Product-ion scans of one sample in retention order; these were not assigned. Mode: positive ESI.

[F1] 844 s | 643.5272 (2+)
strong (>30%): 643.5311
medium (5-30%): 51.2237 77.6289 131.8087 133.0839 171.0127 191.0204 249.5952 272.8971 335.1115 447.8134 494.6417

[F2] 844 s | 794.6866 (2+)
strong (>30%): 264.2679
medium (5-30%): 252.2672 282.2786 606.5494
weak (<5%): 57.0700 69.0699 71.0855 81.0698 83.0856 85.1009 95.0855 97.1011 107.0857 121.1013 135.1172 184.0736 211.5237 616.6351

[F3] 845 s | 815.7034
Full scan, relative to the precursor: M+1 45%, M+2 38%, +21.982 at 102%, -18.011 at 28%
strong (>30%): 184.0731 266.2746
medium (5-30%): 86.0962 211.0076 267.2781
weak (<5%): 60.0808 84.0717 120.9656 124.9996 253.2710 254.2749 265.2712 284.2855 341.3029 635.6456

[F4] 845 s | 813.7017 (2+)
strong (>30%): 184.0731 264.2679 265.2714
medium (5-30%): 207.9979 252.2671 282.2784 283.2825
weak (<5%): 57.0700 71.0853 86.0963 95.0852 124.9999 227.7407 253.2716 356.1872 483.3268 617.6451 633.6359

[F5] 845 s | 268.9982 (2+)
strong (>30%): 104.9921
medium (5-30%): 186.9950
weak (<5%): 62.9818

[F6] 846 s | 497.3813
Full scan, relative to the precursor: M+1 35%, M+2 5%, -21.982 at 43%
strong (>30%): 145.8375 297.3538 366.1076 404.0658 497.3785
medium (5-30%): 53.8960 65.0969

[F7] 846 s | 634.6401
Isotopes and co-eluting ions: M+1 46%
strong (>30%): 266.2748
medium (5-30%): 253.2715 262.2522 265.2711 284.2844
weak (<5%): 103.0722 176.1256 214.8009 250.2531 264.2672 437.8863

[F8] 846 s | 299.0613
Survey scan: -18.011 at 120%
strong (>30%): 283.0486 285.0275
medium (5-30%): 62.9815 73.0466 91.0571 135.0028 137.1064 158.0912 267.0163 268.9961 272.8259 283.3139 299.0620
weak (<5%): 201.0999

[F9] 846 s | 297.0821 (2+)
strong (>30%): 299.0610
medium (5-30%): 281.0502 283.0298
weak (<5%): 73.0467 91.0573 225.0423 265.0178 266.9985

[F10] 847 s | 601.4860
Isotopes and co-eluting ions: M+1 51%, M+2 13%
strong (>30%): 213.0064 214.9849 229.0013 601.4825
medium (5-30%): 58.0795 91.9981 169.9880 197.0114 198.9902 210.9916 231.0167 232.9965 247.0110 257.1492 267.0888 281.1037 355.1407 364.0048

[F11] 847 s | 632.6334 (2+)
strong (>30%): 264.2679
medium (5-30%): 252.2681 282.2774
weak (<5%): 81.0696 81.6038 95.0859 103.5821 112.2030 116.3095 140.6581 151.7428 169.4592 171.4066 215.2014 355.9968 450.1375 502.7397 573.7405

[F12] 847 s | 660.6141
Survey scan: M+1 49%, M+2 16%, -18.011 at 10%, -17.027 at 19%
strong (>30%): 171.0137
medium (5-30%): 91.9979 153.0030 155.0188 391.3049 407.2990 643.5827
weak (<5%): 89.0591 236.2595 254.1777 611.3380

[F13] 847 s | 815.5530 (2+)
strong (>30%): 184.0730 266.2745
medium (5-30%): 86.0962 267.2781
weak (<5%): 60.0808 124.9997 211.0076 253.2724 254.2747 264.2686 265.2726 284.2857 285.2882 635.6448

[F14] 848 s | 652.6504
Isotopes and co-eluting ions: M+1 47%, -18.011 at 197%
strong (>30%): 266.2747
medium (5-30%): 60.0558 253.2716 265.2718 284.2846
weak (<5%): 106.9580 202.9651 207.0687 264.2674 414.9733

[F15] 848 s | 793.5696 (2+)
strong (>30%): 95.0855 605.5502
medium (5-30%): 57.0699 67.0544 69.0697 71.0854 81.0697 83.0854 85.1011 91.9914 97.1008 109.1012 139.9191 161.5636 265.2518 355.2948 436.3170 717.1788

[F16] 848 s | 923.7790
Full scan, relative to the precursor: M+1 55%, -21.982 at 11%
strong (>30%): 69.0699 81.0697 91.0546 93.0698 95.0855 109.1009 121.1001 135.1167 185.1534 281.0382 578.5090 652.6331 659.6523

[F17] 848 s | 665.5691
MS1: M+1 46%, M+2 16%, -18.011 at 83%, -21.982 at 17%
strong (>30%): 100.1116 381.3823 383.3974 647.6434 665.5665
medium (5-30%): 80.8806 91.9907 116.1497 134.9732 194.9815 364.3544 366.3749 378.1553 384.3237

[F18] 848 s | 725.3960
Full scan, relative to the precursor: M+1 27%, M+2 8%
strong (>30%): 60.0755 80.9474 81.0694 133.8383 249.2175 304.8257 628.9402

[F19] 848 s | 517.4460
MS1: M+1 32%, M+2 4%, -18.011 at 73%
strong (>30%): 50.9584 74.0084 101.0513 105.0601 122.9740 149.8184 350.9814 389.0109

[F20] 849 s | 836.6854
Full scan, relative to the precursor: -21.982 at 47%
strong (>30%): 836.6837
weak (<5%): 173.9126 203.0522 255.8577 328.1717 379.8535 614.5305 734.8594

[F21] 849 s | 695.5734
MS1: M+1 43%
strong (>30%): 327.2289 695.5789
medium (5-30%): 66.9882 89.0343 108.9395 119.0077 120.1001 151.9371 369.3489

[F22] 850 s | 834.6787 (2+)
strong (>30%): 834.6776
weak (<5%): 61.6503 66.2216 69.0704 96.2357 96.4718 102.8912 184.0733 195.7361 337.4256 356.2332 357.9990 545.2807 586.9078 636.8085

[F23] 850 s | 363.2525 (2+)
strong (>30%): 57.0700 149.0231
weak (<5%): 50.9419 56.1908 62.3099 78.1483 91.9977 99.1165 104.9920 159.1968 160.9313 167.0338

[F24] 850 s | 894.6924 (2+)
strong (>30%): 184.0730
medium (5-30%): 86.0962
weak (<5%): 63.2195 77.6002 87.8376 103.8307 111.6254 115.6868 124.9994 836.6818

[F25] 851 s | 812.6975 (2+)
strong (>30%): 264.2679
medium (5-30%): 207.9978 252.2670 282.2786
weak (<5%): 69.0695 71.0855 95.0849 120.9660 184.0724 185.9158 257.0117 264.9361 368.3875 418.5645 632.6318 737.3213 741.2391 799.9875

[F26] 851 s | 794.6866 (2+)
strong (>30%): 264.2679
medium (5-30%): 81.0696 252.2680 282.2778 606.5521
weak (<5%): 67.0540 69.0697 83.0853 85.1013 95.0852 97.1012 126.0824 184.0738 256.6987 344.5000 356.3082 443.2253 773.7581

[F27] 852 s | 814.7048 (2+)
strong (>30%): 184.0731 266.2747
medium (5-30%): 253.2717 265.2711 284.2857
weak (<5%): 86.0963 95.0856 120.9658 124.9998 126.0720 155.2312 185.0765 189.4031 264.2661 272.6904 368.3872 634.6409 673.6106

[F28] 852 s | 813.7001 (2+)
strong (>30%): 184.0731 264.2678 265.2720
medium (5-30%): 120.9660 252.2680 253.2734 283.2816
weak (<5%): 68.1057 69.3166 71.0851 77.5014 81.0696 84.8860 84.9407 86.0962 99.8852 266.2736 599.9877

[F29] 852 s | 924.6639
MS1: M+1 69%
strong (>30%): 86.0963 656.6184 780.6124
medium (5-30%): 81.8972 91.9981 146.9815 176.0423 330.3270 336.0003 654.6153 839.6821

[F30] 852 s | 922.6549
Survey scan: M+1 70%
strong (>30%): 86.0963 146.9811 654.6125 657.6238 778.6064 781.6162
medium (5-30%): 232.9370 234.0015 272.0266 324.3551 392.4771 534.2780 656.6194 780.6060 781.4977 837.6676 840.6827 868.0403

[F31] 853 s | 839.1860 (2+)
strong (>30%): 86.0962 146.9814 655.6165 656.6209 779.6116 780.6132
medium (5-30%): 264.2675 314.9224 338.7072 654.6104
weak (<5%): 63.5187 71.0854 73.6941 90.0005 174.7251 222.6525 246.4588 444.2630

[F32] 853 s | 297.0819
strong (>30%): 281.0501 283.0296
medium (5-30%): 73.0467 91.0571 225.0424 265.0186 266.9983
weak (<5%): 121.1008 227.0217 229.0005 285.0087

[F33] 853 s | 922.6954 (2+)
strong (>30%): 86.0962 146.9814 654.6146 657.6241 778.6063 781.6135
medium (5-30%): 70.7235 81.8169 93.0441 99.7711 356.3550 466.6548 656.6157 837.6740 840.6917 856.7810

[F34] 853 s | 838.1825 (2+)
strong (>30%): 86.0962 146.9815 654.6142 655.6177 778.6078
medium (5-30%): 71.0729 264.2689 614.6187 779.6090
weak (<5%): 63.5639 65.1755 71.0276 174.0893 276.2733 392.3875 453.0210 753.6050

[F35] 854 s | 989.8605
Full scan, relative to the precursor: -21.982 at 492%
strong (>30%): 689.5942 989.8578
weak (<5%): 69.5601 76.9228 80.3618 132.4774 193.4454 315.4800

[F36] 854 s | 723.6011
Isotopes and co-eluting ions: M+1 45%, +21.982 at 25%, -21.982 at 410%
strong (>30%): 723.5969
medium (5-30%): 53.9437 91.9914 211.0881 491.9725 501.0791 518.4535

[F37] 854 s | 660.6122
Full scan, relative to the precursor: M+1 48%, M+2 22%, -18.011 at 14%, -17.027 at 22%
strong (>30%): 171.0136 391.3038
medium (5-30%): 153.0029 155.0191 266.2739 283.2610 448.8342 643.5876
weak (<5%): 53.9792 119.1189 146.1133 366.4184 467.0403 510.2868 514.2156 515.8674

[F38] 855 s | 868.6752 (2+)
strong (>30%): 184.0730
medium (5-30%): 146.9812 654.6171 655.6185 656.6194 657.6235 778.6102 779.6161 780.6118 781.6212 837.6847 838.6933 839.6861 840.6837 1627.1008
weak (<5%): 124.9990 809.6237 1556.8004

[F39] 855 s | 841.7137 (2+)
strong (>30%): 184.0730
medium (5-30%): 86.0962 658.6275
weak (<5%): 60.0808 104.1065 124.9997 146.9815 656.6165 657.6266 782.6172

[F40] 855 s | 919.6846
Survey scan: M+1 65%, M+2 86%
strong (>30%): 86.0962 146.9819 654.6145 778.6039
medium (5-30%): 91.9984 184.0727 837.6721
weak (<5%): 118.9848 381.0238 898.2287

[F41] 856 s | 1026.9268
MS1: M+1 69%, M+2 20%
strong (>30%): 153.1689 203.7774 484.7186 698.0042

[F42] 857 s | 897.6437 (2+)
strong (>30%): 86.0964 146.9814 654.6088 656.6201 780.6113
medium (5-30%): 71.9100 175.9777 184.0739 207.9959 272.5978 294.6176 655.6232 683.0206 710.6368 761.2203 778.6032 837.6693 839.6802

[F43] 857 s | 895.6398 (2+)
strong (>30%): 86.0963 184.0731 654.6137 778.6080
medium (5-30%): 141.2052 146.9812 157.3469 185.0766 272.4514 299.5830 330.3321 355.1758 477.4323 837.6755
weak (<5%): 177.9875 222.9615 320.8380 483.2642

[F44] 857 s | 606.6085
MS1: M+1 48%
strong (>30%): 266.2746
medium (5-30%): 253.2712 265.2713 284.2852
weak (<5%): 57.0531 57.0701 69.0701 81.0698 84.0717 84.1089 97.1007 109.8639 120.0314 264.2670 419.0697 606.6015

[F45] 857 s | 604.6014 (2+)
strong (>30%): 264.2680
medium (5-30%): 236.2361 252.2682 282.2785
weak (<5%): 55.5200 81.0694 82.0647 82.6056 88.8558 95.0852 100.3582 103.1705 111.5854 340.3593 432.1458 484.9708

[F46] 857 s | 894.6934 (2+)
strong (>30%): 184.0730
medium (5-30%): 86.0962
weak (<5%): 66.7112 76.4850 80.7527 124.9997 126.4333 129.9236 146.4590 174.7358 175.8845 237.4837 271.8554 279.5998 289.2493 396.1869 397.5635 576.6768

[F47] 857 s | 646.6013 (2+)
strong (>30%): 646.6016
medium (5-30%): 277.2130
weak (<5%): 53.3472 80.4309 89.0595 98.7160 103.1320 112.6561 139.2864 143.7663 159.9222 263.0184 273.0371 278.2156 355.1512 505.6725

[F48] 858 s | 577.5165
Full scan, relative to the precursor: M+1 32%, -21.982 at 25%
strong (>30%): 577.5149
medium (5-30%): 95.0853 475.3799 505.5223

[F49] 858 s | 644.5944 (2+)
strong (>30%): 644.5936
weak (<5%): 62.5850 66.1365 112.5009 121.1353 186.5911 211.4020 273.1694 356.3475 385.9349

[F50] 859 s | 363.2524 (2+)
strong (>30%): 57.0700 149.0230
weak (<5%): 55.9762 56.8896 60.5299 61.0535 67.0276 70.9667 72.3524 83.9343 85.7158 88.9411 91.7981 99.1167 104.9921 111.0154 167.0341 179.0027

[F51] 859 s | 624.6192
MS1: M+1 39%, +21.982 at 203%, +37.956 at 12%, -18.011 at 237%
strong (>30%): 266.2746
medium (5-30%): 253.2720 265.2717 284.2849
weak (<5%): 89.0668 127.9279 166.9662 264.2671 340.3565 549.9947

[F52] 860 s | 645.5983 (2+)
strong (>30%): 277.2123 645.5989
medium (5-30%): 60.2063 109.1011 134.7930 147.1163 150.0130 153.8870 174.5498 181.6481 369.3460 378.0848 469.9567 529.1411
weak (<5%): 51.8087 73.7530 179.5667

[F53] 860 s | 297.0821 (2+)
strong (>30%): 299.0610
medium (5-30%): 281.0502 283.0297
weak (<5%): 73.0467 91.0572 225.0424 265.0190 266.9984

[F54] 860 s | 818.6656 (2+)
strong (>30%): 184.0730
medium (5-30%): 86.0963 185.0766
weak (<5%): 60.0809 104.1068 124.9997 186.0773

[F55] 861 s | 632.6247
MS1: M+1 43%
strong (>30%): 266.2745
medium (5-30%): 253.2706 265.2711 284.2855
weak (<5%): 81.1018 120.9456 143.8121 197.8461 264.2649 561.0195

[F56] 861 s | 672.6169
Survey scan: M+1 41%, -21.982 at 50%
strong (>30%): 672.6167
medium (5-30%): 91.9979
weak (<5%): 52.9539 65.0573 142.0111 219.2760 261.7737 363.3136

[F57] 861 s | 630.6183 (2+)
strong (>30%): 264.2679
medium (5-30%): 252.2686 282.2782
weak (<5%): 57.0700 78.9970 81.0697 82.0651 83.0856 85.1010 95.0853 109.1012 119.6108 121.1013 174.9369 271.4525 462.8297 471.3352 649.1743

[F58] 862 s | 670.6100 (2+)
strong (>30%): 670.6101
medium (5-30%): 91.9911 105.0698 387.3451
weak (<5%): 60.3521 61.0530 81.2130 112.6481 172.0138 230.4349 237.6475 365.9872 549.8453 555.3873

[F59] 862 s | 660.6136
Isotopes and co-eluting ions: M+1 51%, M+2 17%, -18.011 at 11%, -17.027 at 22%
strong (>30%): 171.0137 391.3043
medium (5-30%): 153.0033 155.0189 585.3275 643.5867
weak (<5%): 52.0283 102.0422 137.0083 252.0576 355.0509 407.2982 457.7152 552.5381

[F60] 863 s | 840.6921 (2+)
strong (>30%): 86.0962 146.9815 657.6266
medium (5-30%): 63.0110 68.1522 71.0730 71.0855 80.9475 100.1690 138.4086 143.2183 184.0727 293.3849 307.0403 656.6153 781.6126 788.7505

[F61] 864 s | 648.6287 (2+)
strong (>30%): 264.2679
medium (5-30%): 252.2676 282.2785
weak (<5%): 67.0541 81.0695 82.0649 83.0850 93.0695 95.0854 180.6867 278.9189 483.8965 612.6051 630.6245

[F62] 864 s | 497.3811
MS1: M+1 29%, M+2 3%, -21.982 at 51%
strong (>30%): 157.9005 339.4153 350.0456 352.0860 497.3815
medium (5-30%): 50.9954

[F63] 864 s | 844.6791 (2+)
strong (>30%): 184.0731
medium (5-30%): 86.0962
weak (<5%): 60.0809 124.3383 124.9997 185.0761 356.1291 389.0454 392.0281 721.5137

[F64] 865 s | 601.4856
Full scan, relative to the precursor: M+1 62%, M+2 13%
strong (>30%): 213.0060 214.9856 229.0014 601.4836
medium (5-30%): 71.0853 158.9571 197.0113 198.9903 221.9921 230.9797 247.0115 271.8649 281.1049 304.7386 309.8287 358.1923 402.2153

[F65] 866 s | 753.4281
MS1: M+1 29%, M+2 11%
strong (>30%): 73.0978 80.9478 109.1013 122.1239 198.0580 278.9457 297.9050 422.4723

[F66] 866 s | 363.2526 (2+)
strong (>30%): 57.0700 149.0231
weak (<5%): 52.9695 54.3877 62.8403 63.3178 94.5194 99.1165 102.9673 104.9922 128.9117 167.0336 240.5840 248.7123 355.3445

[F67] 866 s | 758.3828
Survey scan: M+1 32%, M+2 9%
strong (>30%): 184.0734
medium (5-30%): 121.1100 137.1422 225.0436 243.0627 529.4509

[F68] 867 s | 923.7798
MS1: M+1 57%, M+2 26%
strong (>30%): 67.0542 71.0854 81.0696 91.0543 95.0853 121.1011 135.1165 146.9815 213.2661 442.8406 578.5158

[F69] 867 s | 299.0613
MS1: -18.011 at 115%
strong (>30%): 283.0484 285.0266 299.0615
medium (5-30%): 73.0467 91.0572 135.0029 150.9097 227.0394 235.9519 267.0159 268.9965 284.0314
weak (<5%): 55.9536 62.9820 119.1617 230.2163

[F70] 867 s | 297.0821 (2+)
strong (>30%): 299.0609
medium (5-30%): 281.0500 283.0296
weak (<5%): 73.0466 91.0572 225.0423 265.0183 266.9980

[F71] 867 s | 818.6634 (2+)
strong (>30%): 184.0731
medium (5-30%): 86.0963 185.0768
weak (<5%): 60.0807 91.9983 124.9997 186.0764 638.6500

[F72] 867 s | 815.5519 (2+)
strong (>30%): 184.0730
medium (5-30%): 86.0963
weak (<5%): 60.0807 124.9992 211.0071

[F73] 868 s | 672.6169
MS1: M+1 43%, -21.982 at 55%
strong (>30%): 672.6157
weak (<5%): 53.8924 58.9870 67.0262 140.0000 167.0814 408.7524 443.2379 595.5925

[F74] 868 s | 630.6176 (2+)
strong (>30%): 264.2678
medium (5-30%): 252.2674 262.2518 282.2775
weak (<5%): 81.0697 82.0649 83.0855 85.1012 95.0855 103.3436 107.0849 115.4617 155.7551 250.2509 280.2646 282.7904 491.3647 624.4896

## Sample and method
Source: Homo sapiens
MS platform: Thermo Q Exactive Orbitrap
Preparation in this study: Cells washed with saline, scraped into cold methanol with internal standards; polar lipids analysed on a C18 column (A549 also on C30), positive mode, Q Exactive Orbitrap, full scan 220-2500 m/z at 140,000 resolution.
This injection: material: lung cancer cells; strain: A549; time: 24 hours; genotype: wild type; method: reversed phase C18, positive mode; treatment: 13C3 serine tracer
Dataset: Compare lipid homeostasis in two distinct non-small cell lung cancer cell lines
